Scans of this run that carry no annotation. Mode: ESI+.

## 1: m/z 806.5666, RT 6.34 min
806.5632:100
747.4909:13
623.4998:11
601.5176:2
184.0736:6
146.9817:1

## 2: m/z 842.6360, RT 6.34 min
842.6312:23
784.5820:100
184.0731:12

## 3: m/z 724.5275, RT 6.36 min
724.5238:100
707.5234:2
583.5075:17
458.2584:2
390.2751:12
388.2592:9
339.2907:1
337.2725:18
335.2581:24
219.1745:2

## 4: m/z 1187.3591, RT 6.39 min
1187.3567:26
807.5687:12
806.5648:100
785.5880:10
784.5806:78
772.5801:5
747.4932:8
184.0737:7

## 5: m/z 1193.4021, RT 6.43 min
810.6097:5
810.5828:6
809.5903:4
806.5612:8
785.5828:13
784.5844:100
758.5595:6
184.0742:9

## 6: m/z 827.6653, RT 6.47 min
827.6567:100
810.5963:2
769.5894:24
768.5776:1
767.4935:1
744.5870:1
744.5567:2
603.5331:2
463.3322:8
184.0729:25

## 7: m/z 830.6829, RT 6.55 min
813.5590:15
772.5813:100
771.4869:10
743.5756:23
602.5195:5
220.1765:5
219.1738:13
184.0738:31

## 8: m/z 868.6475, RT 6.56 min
868.6470:24
810.5955:100
768.5878:6
184.0735:11

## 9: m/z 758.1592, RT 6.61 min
185.0763:6
184.0740:100

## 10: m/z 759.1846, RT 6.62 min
185.0760:18
184.0736:100

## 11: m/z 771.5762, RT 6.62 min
761.5864:8
760.5854:73
723.4924:11
599.5041:9
185.0772:15
184.0739:100

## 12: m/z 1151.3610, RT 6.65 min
1151.3646:31
783.5718:9
782.5662:100
761.5913:9
760.5836:83
723.4907:8
599.4963:4
184.0739:7

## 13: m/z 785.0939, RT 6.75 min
785.0823:5
782.5613:4
766.6433:4
761.5880:5
760.6003:4
185.0794:7
184.0744:100

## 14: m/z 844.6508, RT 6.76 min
786.5976:100
184.0734:14

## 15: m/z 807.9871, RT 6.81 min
788.6053:32
787.6020:84
786.5999:100
749.5078:95
625.5186:67
603.5344:13
185.0776:5
184.0738:53
146.9830:6

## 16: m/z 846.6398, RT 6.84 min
846.6352:100
808.5742:3
788.6042:66
787.6017:9
184.0739:18

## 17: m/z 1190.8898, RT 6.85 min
1190.8854:51
809.5854:48
808.5802:100
787.6043:35
786.5970:71
750.5119:4
749.5027:8
625.5193:5
184.0729:9

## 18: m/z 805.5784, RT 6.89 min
805.5781:100
775.5995:3
747.5989:11
746.5317:9
746.4862:4
718.5703:3
664.5469:3
502.3241:3
185.0757:3
184.0735:12

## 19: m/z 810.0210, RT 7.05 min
785.5721:17
784.5743:31
781.6285:5
775.5173:5
759.6202:18
751.5195:7
750.5063:21
726.5135:6
626.5203:20
184.0743:100

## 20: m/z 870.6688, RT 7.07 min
812.6128:100
184.0725:13

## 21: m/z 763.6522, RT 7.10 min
761.1646:9
185.0766:41
184.0735:100
125.0008:6

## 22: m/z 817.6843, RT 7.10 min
817.6779:100
761.5873:4
759.6371:71
758.5214:6
184.0741:36

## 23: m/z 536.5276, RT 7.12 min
536.5309:100
518.5193:8
506.5082:2
284.2843:3
283.2845:5
266.2758:17
265.2721:31
264.2674:15
253.2704:3
252.2635:2

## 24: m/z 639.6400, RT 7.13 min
639.6376:100
622.4053:1
622.3215:5
552.5327:5
534.5204:14
510.1798:2
282.2779:1
264.2667:5
88.1132:33

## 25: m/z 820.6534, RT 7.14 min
762.6003:100
761.5406:6
184.0737:21

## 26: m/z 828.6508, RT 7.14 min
770.6022:100
769.4974:8
768.6019:10
648.6282:4
184.0724:26

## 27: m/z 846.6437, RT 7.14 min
846.6509:36
788.6142:100
184.0728:14

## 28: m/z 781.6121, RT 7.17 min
781.6149:100
722.5449:16
640.5687:11
639.5706:1
612.5352:1
598.5507:8
598.4932:1
184.0729:1

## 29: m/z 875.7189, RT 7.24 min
788.6146:100
184.0730:11

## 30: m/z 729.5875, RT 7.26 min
711.5507:7
588.5428:56
461.2844:8
460.2816:6
393.2965:54
392.2924:53
338.2781:100
337.2744:96
307.2995:5

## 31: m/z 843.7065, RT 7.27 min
787.5992:10
785.6478:100
783.6351:6
681.6235:10
663.6083:5
184.0734:23

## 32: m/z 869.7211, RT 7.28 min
813.6239:9
811.6664:100
784.6368:4
782.5672:4
184.0730:18

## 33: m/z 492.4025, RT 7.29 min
492.3990:55
475.2992:30
419.2309:16
363.1698:18
307.1032:7
102.1279:100

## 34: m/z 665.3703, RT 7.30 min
665.3685:32
623.3201:100
605.3118:39
567.2598:49
549.2487:10
511.1895:9
335.1820:7
279.1130:14
271.2051:11
215.1444:11

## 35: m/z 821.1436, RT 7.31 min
808.6346:53
808.5732:20
807.6359:38
774.5918:21
763.6065:36
762.6534:17
762.5991:96
749.5729:20
638.5860:15
184.0735:100

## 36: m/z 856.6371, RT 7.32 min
856.6376:100
798.6317:67
184.0723:16

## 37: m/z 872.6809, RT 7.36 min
814.6295:100
184.0731:13

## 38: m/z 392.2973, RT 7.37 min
280.1648:8
168.0368:7
167.0338:13
150.0273:54
149.0236:100

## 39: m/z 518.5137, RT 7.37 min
518.5118:100
333.3029:7
319.2821:7
151.0970:46
133.0849:8
89.0613:11

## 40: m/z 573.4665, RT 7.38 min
573.4634:100
59.0643:36

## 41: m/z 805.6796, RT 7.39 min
805.6735:100
796.6395:2
795.6332:2
774.6514:1
773.6510:2
747.6043:5
746.6020:3
622.6057:1
361.2721:1
184.0727:19

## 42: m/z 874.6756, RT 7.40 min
874.6655:100
816.6352:11
815.6329:1
787.6043:1
184.0729:12

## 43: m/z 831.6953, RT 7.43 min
831.6866:100
773.6483:29
184.0735:20

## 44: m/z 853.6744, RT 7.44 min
853.6669:100
808.6656:1
795.6324:4
794.6004:11
794.5044:1
790.6565:2
736.5654:1
670.6080:7
628.6010:1
184.0734:3

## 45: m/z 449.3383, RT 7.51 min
449.3371:100
419.8191:7
419.3107:45
410.3094:12
262.2604:6
222.0138:5
162.9489:4
59.0627:72

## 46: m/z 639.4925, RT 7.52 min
639.4949:100
637.4671:1
622.3096:13
510.1958:1
510.1710:2
336.1692:1
184.0720:1

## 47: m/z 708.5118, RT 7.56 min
708.5101:100
663.4527:80
607.3915:40
551.3273:27
495.2672:19
439.2022:4

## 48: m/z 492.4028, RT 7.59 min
492.4077:35
475.2964:63
462.3007:12
419.2280:34
411.0968:18
363.1700:34
307.1180:10
307.1046:11
251.0418:11
102.1296:100

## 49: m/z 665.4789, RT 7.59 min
630.5566:15
609.3907:100
608.3935:23
553.3351:64
552.3287:30
551.3240:6
497.2661:35
496.2627:35
441.2079:6
440.2072:15

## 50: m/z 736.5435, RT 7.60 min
736.5444:100
701.5778:12
641.2947:2
186.0726:4
74.0986:5

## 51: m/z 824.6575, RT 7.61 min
824.6507:100
814.6884:2
813.6826:38
776.5901:9
652.5977:6
184.0727:20

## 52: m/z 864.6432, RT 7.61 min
864.6431:100
835.6895:3
835.6556:9
806.6157:3
806.5748:9
776.6246:4
776.5883:7
652.6019:8
652.5632:2
184.0766:13

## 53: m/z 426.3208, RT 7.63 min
426.3188:100
417.3372:1
417.3145:18
404.3317:1
264.2684:14
222.0148:3
184.0686:2
162.9478:17
118.9193:2
86.0994:1

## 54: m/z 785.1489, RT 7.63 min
780.5522:9
185.0701:12
184.0769:100

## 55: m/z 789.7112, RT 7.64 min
771.6606:8
186.0784:13
185.0770:36
184.0737:100

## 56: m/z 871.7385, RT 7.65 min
871.7352:14
813.6817:100
184.0740:16

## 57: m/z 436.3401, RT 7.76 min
391.2825:100
279.1591:15
261.1435:14
167.0450:7
167.0324:8
149.0257:64

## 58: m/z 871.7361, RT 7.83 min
871.7361:23
813.6830:100
184.0737:16

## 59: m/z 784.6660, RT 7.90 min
784.6549:62
766.6535:100
749.6151:7
643.5972:7
604.5997:41
586.5921:12
264.2685:9
236.2375:12
219.1744:8
184.0733:30

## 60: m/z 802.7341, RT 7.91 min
800.1218:5
784.6752:13
185.0762:33
184.0732:100
125.0003:4

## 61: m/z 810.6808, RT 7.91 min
792.6646:100
751.5785:25
669.6094:6
648.6389:4
630.6139:39
627.5811:12
612.6151:9
612.5922:6
264.2685:19
184.0734:32

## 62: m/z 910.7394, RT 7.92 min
910.7296:20
852.6806:100
825.6613:4
184.0749:7

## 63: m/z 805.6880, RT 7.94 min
805.6960:100
801.6752:4
787.6674:4
746.4709:5
415.2730:4
414.2672:8
186.0776:5
185.0754:6
184.0737:12
143.1552:6

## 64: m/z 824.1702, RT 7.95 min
824.1693:11
765.5932:54
764.5913:100
641.6029:23
640.5993:67

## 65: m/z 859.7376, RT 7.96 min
824.6807:4
801.6806:100
758.5673:5
184.0739:21

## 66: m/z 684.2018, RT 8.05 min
684.2009:100
429.0889:24
400.9835:2
355.0682:10
341.0183:15
281.0518:3
267.0000:2
221.0853:4
207.0331:2
147.0640:1

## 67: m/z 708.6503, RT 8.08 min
708.6483:100
673.6396:18
667.2421:13
663.4498:44
621.5978:9
607.4009:12
607.3795:16
603.5685:9
551.3338:14
88.1137:64

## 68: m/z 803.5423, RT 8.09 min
803.5336:31
413.2662:59
184.0735:100

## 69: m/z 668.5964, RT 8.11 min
668.5960:100
666.4835:2
650.6694:4
650.6382:19
633.5591:2
632.6257:1
368.3871:1
300.2907:3
282.2773:3
264.2729:2

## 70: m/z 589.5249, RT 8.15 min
222.0196:13
59.0633:100

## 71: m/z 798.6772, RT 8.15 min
798.6693:68
780.6721:100
759.5720:9
618.6237:32
600.6055:20
588.6094:7
391.2823:48
264.2679:11
184.0746:12
149.0240:9

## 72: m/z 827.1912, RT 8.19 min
827.1855:36
816.6985:100
815.6960:99
779.6051:23
778.6047:28
655.6119:7
654.6152:13
184.0728:38

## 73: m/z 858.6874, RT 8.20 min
858.6864:100
838.6871:16
837.6831:21
816.7068:5
815.7067:10
779.6053:3
778.6169:4
655.6324:3
385.2732:3
184.0745:11

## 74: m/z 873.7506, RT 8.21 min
873.7463:22
815.6992:100
184.0727:16

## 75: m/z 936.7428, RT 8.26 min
936.7436:26
878.6976:100
851.6921:7
184.0732:7

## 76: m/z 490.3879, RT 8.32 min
490.3871:100
473.3234:2
391.2842:8
149.0256:3
100.1133:61
88.1118:3
83.0881:5

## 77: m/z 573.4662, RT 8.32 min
573.4601:100
556.4206:2
538.5309:5
430.3879:6
88.1125:2
59.0643:23

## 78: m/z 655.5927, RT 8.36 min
637.6306:100
620.5554:16
619.6237:12
592.5968:21
550.4877:47
410.3331:22
382.3076:46
381.2957:30
356.2860:16
283.2817:17

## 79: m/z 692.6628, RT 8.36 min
692.6624:100
674.6465:14
616.6080:5
577.5328:5
577.5112:4
395.3217:4
298.2652:4
280.2668:10
264.2663:7
59.0631:4

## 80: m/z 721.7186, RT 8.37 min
721.7214:85
648.6276:16
630.6057:10
622.6094:32
604.6067:100
586.5942:21
580.5372:31
451.2253:20
264.2688:27
88.1118:13

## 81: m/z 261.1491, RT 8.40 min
220.0559:26
202.1071:25
200.0550:25
160.0372:42
159.0329:45
141.0422:29
141.0032:37
140.0036:71
99.9772:36
98.9771:100

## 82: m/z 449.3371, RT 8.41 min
449.3356:100
59.0636:62

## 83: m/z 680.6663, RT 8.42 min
680.6648:100
663.4537:15
607.3904:4
604.6052:3
575.5080:3
551.3314:4
495.2686:2
409.3311:2
381.3020:3
59.0634:12

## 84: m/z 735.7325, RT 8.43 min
735.7324:100
648.6261:8
630.6154:24
612.6069:2
264.2701:3
88.1134:30

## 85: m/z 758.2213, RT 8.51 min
758.2185:100
503.1053:13
429.0873:9
415.0354:5
355.0693:5
341.0168:7
281.0491:17
221.0836:3
184.0724:3
147.0655:2

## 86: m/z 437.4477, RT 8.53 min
437.4436:40
392.2895:100
391.2795:14
354.2074:14
350.1988:26
280.1632:14
256.9702:17
150.0254:35
149.0234:59
88.1140:43

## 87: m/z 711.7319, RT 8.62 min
711.7386:100
666.6537:4
648.6240:23
624.6224:13
620.6287:23
606.6158:4
483.3432:7
455.3084:4
264.2596:4
88.1131:27

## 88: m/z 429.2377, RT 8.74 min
429.2401:100
275.2006:2
187.1073:4
177.0821:1
165.0919:19
163.1093:5
149.0934:3
103.1356:3
102.1290:4
88.1137:9

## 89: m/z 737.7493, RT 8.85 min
737.7457:100
650.6405:15
632.6315:35
614.6240:3
264.2678:6
88.1138:51

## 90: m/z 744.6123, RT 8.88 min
744.6090:100
603.5323:5
521.4574:42
501.3914:5
499.3774:6
473.3616:11
471.3475:7
184.0736:3
161.1308:3

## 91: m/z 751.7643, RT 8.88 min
751.7631:100
652.6512:3
650.6420:5
634.6349:8
633.6381:2
632.6325:11
264.2686:3
102.1292:43
101.1085:2
88.1142:2

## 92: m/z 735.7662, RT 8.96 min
735.7632:100
718.6039:8
634.6479:32
576.5042:10
574.4881:10
548.4755:8
464.3815:7
462.3607:9
184.0719:8
102.1281:47

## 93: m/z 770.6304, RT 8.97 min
770.6241:100
712.3791:3
547.4720:48
527.4108:2
525.3911:10
499.3784:7
473.3621:7
161.1329:3

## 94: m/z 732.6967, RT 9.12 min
732.6958:100
715.4995:2
697.6111:3
697.5906:3
547.3401:1
371.3577:2
370.3535:3
369.3527:1
184.0722:2
88.1129:12

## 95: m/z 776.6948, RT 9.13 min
759.6322:11
759.5735:10
758.7452:6
758.5547:12
716.4617:44
601.5095:7
521.4468:9
478.3933:9
445.2059:7
88.1137:100

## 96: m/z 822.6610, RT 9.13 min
822.6597:100
805.6287:5
599.5012:46
527.4100:13
525.3916:8
523.3786:8
161.1327:4

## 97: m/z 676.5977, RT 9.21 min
659.6406:5
641.6287:100
640.6267:5
361.3559:18
360.3521:17

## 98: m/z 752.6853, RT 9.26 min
752.6834:100
661.6809:2
361.2751:3
324.2850:2
165.0953:1
88.1137:31
88.0717:2

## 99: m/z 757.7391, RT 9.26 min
757.7418:100
740.5151:11
739.7120:12
697.5952:29
697.5676:14
338.2401:10
337.2433:11
185.0814:5
184.0728:11
100.1128:30

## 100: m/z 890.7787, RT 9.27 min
890.7714:92
873.7447:8
855.7405:100
837.7316:8
617.5029:8
616.4995:7
599.5003:23
577.5154:33
576.5074:7
573.4858:17

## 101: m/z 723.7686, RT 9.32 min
723.7673:100
705.6976:10
688.6289:45
663.5692:9
663.4478:12
636.6583:9
608.5682:22
423.3856:8
339.2864:7
88.1125:31

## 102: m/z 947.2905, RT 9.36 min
947.2817:100
887.5940:3
887.5372:1
887.4321:1
791.6176:1
59.0637:4

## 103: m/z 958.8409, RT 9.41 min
958.8367:100
941.7256:4
941.6964:1
821.4734:2
649.5188:8
647.5034:19
613.4792:3
88.1128:7

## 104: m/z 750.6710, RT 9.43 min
715.5917:4
577.5193:16
575.5063:8
549.4850:100
505.4204:9
479.4084:14
477.3944:27
451.3783:13
88.1134:36

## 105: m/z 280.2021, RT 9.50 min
238.1537:43
220.0956:48
202.0487:31
160.0353:66
160.0000:42
159.0321:59
158.9976:35
150.0264:44
149.0228:54
98.9768:100

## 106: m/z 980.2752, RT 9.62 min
980.2768:100
963.7238:20
898.6959:2
503.1046:9
429.0885:11
415.0362:2
355.0700:7
341.0187:4
281.0506:7
221.0829:2

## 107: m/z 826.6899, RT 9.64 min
826.6876:100
603.5327:65
529.4227:12
527.4069:14
525.3918:14
161.1325:3

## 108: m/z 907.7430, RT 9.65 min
907.7462:100
871.6761:2
847.6650:2
822.6634:18
822.6129:1
701.5104:1
602.5220:1
576.5077:2
429.0912:1
59.0635:4

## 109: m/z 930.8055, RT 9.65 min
930.8094:100
921.7317:8
913.7255:6
895.6341:10
872.6880:11
865.5884:7
848.6829:18
845.6550:15
594.2753:6
88.1136:9

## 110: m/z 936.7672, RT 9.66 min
936.7678:100
919.7339:13
627.5266:2
625.5148:29
623.5007:6
615.4949:3
601.5184:9
575.4992:3
339.2887:2
88.1139:4

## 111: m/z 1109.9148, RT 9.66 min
1109.9141:100
1092.8988:2
996.5156:2
706.5353:18
705.5251:12
680.5108:2
424.2740:2
370.3571:9
369.3511:15
184.0729:2

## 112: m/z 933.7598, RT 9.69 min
933.7672:100
916.8002:1
848.6822:24
59.0637:4

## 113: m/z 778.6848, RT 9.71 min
778.6753:100
743.6179:72
725.6082:9
577.5175:25
522.5239:6
521.4536:8
505.4207:9
473.3277:23
461.2917:6
221.0481:13

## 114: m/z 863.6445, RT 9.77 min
863.6494:100
847.6740:3
846.7190:3
604.5356:36
603.5314:16
576.5087:5
575.4956:2
564.4773:2
88.1128:4

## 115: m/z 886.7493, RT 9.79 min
886.7434:100
869.7188:15
851.7055:3
603.5328:14
601.5196:9
599.4985:8
587.4638:3
577.5157:25
575.5014:17
573.4871:5

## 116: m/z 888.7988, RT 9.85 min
888.7939:100
871.7311:3
629.5532:2
603.5347:5
601.5175:17
577.5148:2
575.5029:7
573.4897:2
88.1136:28

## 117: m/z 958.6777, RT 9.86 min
900.7197:57
899.6782:5
876.6907:6
873.6899:100

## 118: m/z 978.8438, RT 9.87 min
978.8406:100
961.8564:1
943.8284:1
943.7922:5
925.7832:3
673.4979:1
102.1278:16
101.1135:1
100.1114:1

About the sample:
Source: Homo sapiens
Treatment: peak exercise
Material: plasma
Clinical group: healthy control
Method: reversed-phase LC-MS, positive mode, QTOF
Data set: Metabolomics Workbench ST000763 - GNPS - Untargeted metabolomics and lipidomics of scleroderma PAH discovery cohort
